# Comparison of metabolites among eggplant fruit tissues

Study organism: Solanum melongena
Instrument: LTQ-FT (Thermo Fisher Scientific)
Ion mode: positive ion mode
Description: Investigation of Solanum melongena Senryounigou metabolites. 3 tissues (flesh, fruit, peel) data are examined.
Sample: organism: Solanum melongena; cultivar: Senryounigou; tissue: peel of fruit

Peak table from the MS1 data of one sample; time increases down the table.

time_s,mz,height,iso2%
1903,316.284,1.7e4,-
1903,134.539,5.6e3,-
1903,753.362,4.8e3,-
1905,316.287,8.6e3,-
1916,485.287,6.1e3,-
1922,235.180,1.5e4,-
1932,680.328,5.3e3,-
1932,663.301,4.6e3,-
1958,235.180,1.6e4,-
1974,665.317,1.1e4,-
1984,318.300,7.2e3,-
1997,235.180,1.5e4,-
2004,235.181,1.3e4,-
2025,694.401,5.8e4,9
2025,677.374,5.7e4,11
2025,659.364,2.7e4,10
2025,497.311,1.5e4,-
2025,677.344,1.0e4,-
2025,515.322,8.9e3,-
2025,694.369,8.5e3,-
2027,235.181,1.4e4,-
2027,404.207,6.9e3,-
2027,762.212,5.1e3,91
2030,266.232,7.8e3,-
2030,249.206,5.5e3,-
2035,665.317,1.1e4,12
2048,235.180,1.5e4,-
2055,235.180,1.6e4,-
2067,694.401,1.2e4,-
2067,677.374,6.1e3,-
2067,714.529,5.2e3,-
2085,380.032,1.0e4,-
2103,476.277,1.9e5,3
2103,476.262,2.7e4,-
2103,960.558,1.8e4,21
2103,951.546,1.5e4,-
2103,238.135,9.3e3,-
2103,238.137,9.1e3,-
2103,1189.822,8.3e3,-
2103,238.139,4.5e3,-
2105,476.287,2.3e4,22
2105,476.293,1.6e4,-
2105,235.180,1.5e4,-
2105,520.267,9.0e3,-
2105,476.301,7.9e3,-
2107,485.287,1.7e4,-
2107,378.035,1.4e4,-
2112,595.288,1.5e4,-
2114,612.315,6.3e3,-
2114,577.278,4.8e3,-
2119,235.180,1.6e4,-
2119,714.572,6.0e3,-
2132,714.518,9.8e3,-
2137,235.181,1.7e4,-
2144,476.277,2.3e4,-
2144,476.287,4.7e3,-
2149,714.483,6.8e3,-
2151,714.501,6.1e3,-
2154,610.284,7.7e3,-
2157,696.417,2.9e4,-
2157,679.391,2.5e4,11
2157,235.180,1.6e4,-
2157,661.380,9.7e3,-
2159,714.552,7.0e4,15
2162,714.586,5.9e3,-
2164,715.522,5.1e3,-
2186,235.180,1.5e4,-
2186,380.032,8.7e3,-
2213,380.032,9.5e3,-
2226,235.180,1.6e4,-
2228,520.330,4.5e3,-
2232,259.157,1.9e4,-
2232,259.659,4.8e3,-
2234,259.169,4.3e3,-
2236,518.324,5.5e5,3
2236,1035.640,7.5e4,12
2236,518.334,7.0e4,-
2236,259.158,2.4e4,-
2236,259.160,2.3e4,-
2236,259.162,1.8e4,-
2236,519.309,1.5e4,-
2236,259.167,6.4e3,-
2236,259.151,6.1e3,-
2236,1126.597,5.2e3,-
2236,259.149,5.0e3,-
2236,259.154,4.8e3,-
2238,235.181,1.4e4,-
2242,259.165,9.7e3,-
2242,519.348,6.6e3,-
2250,239.142,7.8e3,-
2250,995.611,4.4e3,-
2254,235.181,1.3e4,-
2254,1191.836,6.2e3,-
2254,239.644,4.6e3,-
2256,478.292,4.9e5,2
2256,478.307,6.5e4,15
2256,955.578,6.4e4,20
2256,239.143,2.2e4,-
2256,479.280,1.3e4,-
2256,955.601,9.0e3,-
2256,955.521,8.2e3,-
2256,239.137,6.3e3,-
2256,1120.728,5.8e3,-
2258,478.300,8.9e4,11
2258,478.283,5.9e4,2
2258,478.271,3.7e4,-
2258,478.313,2.8e4,13
2258,1118.723,2.6e4,-
2258,239.144,1.6e4,-
2258,239.147,1.5e4,-
2258,478.256,1.3e4,-
2258,1432.864,8.5e3,-
2258,955.635,7.3e3,-
2258,955.491,6.1e3,-
2258,239.136,5.0e3,-
2258,1118.690,4.8e3,-
2258,239.150,4.6e3,-
2260,239.148,8.7e3,-
2271,522.282,1.5e4,-
2274,522.291,5.2e3,-
2281,235.180,1.7e4,-
2286,518.324,8.3e4,3
2290,497.311,6.3e4,-
2290,532.348,2.6e4,10
2290,353.268,6.5e3,-
2292,515.322,3.3e4,-
2292,1046.663,8.4e3,-
2292,497.320,7.5e3,-
2292,497.294,7.0e3,-
2292,1029.637,5.6e3,-
2292,515.332,5.5e3,-
2292,515.341,5.2e3,-
2292,532.329,5.1e3,-
2294,235.181,1.3e4,-
2299,614.330,7.4e3,-
2301,597.303,1.7e4,-
2301,1074.591,5.6e3,-
2303,478.292,6.5e4,-
2303,478.277,1.1e4,-
2313,655.390,1.4e4,-
2313,672.417,1.1e4,-
2316,235.180,1.5e4,-
2329,515.322,8.8e3,-
2332,449.266,4.9e3,-
2340,380.032,8.4e3,-
2343,293.211,1.2e4,-
2345,235.180,1.4e4,-
2361,235.180,1.6e4,-
2372,756.554,7.3e3,-
2372,293.211,4.2e3,-
2378,599.410,8.8e3,-
2411,235.180,1.6e4,-
2425,507.272,7.3e3,-
2447,517.337,6.1e3,-
2449,534.364,1.0e4,-
2449,499.327,5.5e3,-
2449,454.263,4.8e3,-
2451,235.180,1.4e4,-
2451,378.035,1.4e4,-
2451,970.623,5.2e3,-
2453,454.279,1.4e4,-
2453,454.300,1.2e4,-
2453,973.566,5.9e3,-
2453,227.145,4.6e3,-
2455,454.293,1.2e5,-
2455,907.578,1.9e4,-
2455,1140.656,1.3e4,-
2455,1128.612,6.9e3,-
2455,260.163,5.0e3,-
2455,227.143,4.9e3,-
2457,520.339,6.4e5,3
2457,1039.671,7.5e4,21
2457,973.626,3.6e4,22
2457,260.167,2.8e4,-
2457,260.172,1.7e4,-
2457,235.181,1.2e4,-
2457,1039.603,9.6e3,22
2457,260.175,7.5e3,-
2457,260.667,7.2e3,-
2457,260.161,6.9e3,-
2457,260.177,5.7e3,-
2457,973.651,4.9e3,-
2457,260.179,4.8e3,-
2457,173.443,4.8e3,-
2457,173.443,4.5e3,-
2458,520.349,9.6e4,19
2458,520.364,2.8e4,8
2458,260.170,1.9e4,-
2458,260.159,7.8e3,-
2458,1039.739,6.9e3,-
2458,260.157,6.1e3,-
2458,173.445,4.4e3,-
2460,260.166,2.6e4,-
2460,521.324,1.7e4,-
2460,521.306,5.3e3,-
2460,173.444,4.3e3,-
2462,1141.657,4.6e3,-
2468,235.180,1.5e4,-
2490,743.487,6.8e3,15
2501,295.227,6.3e3,-
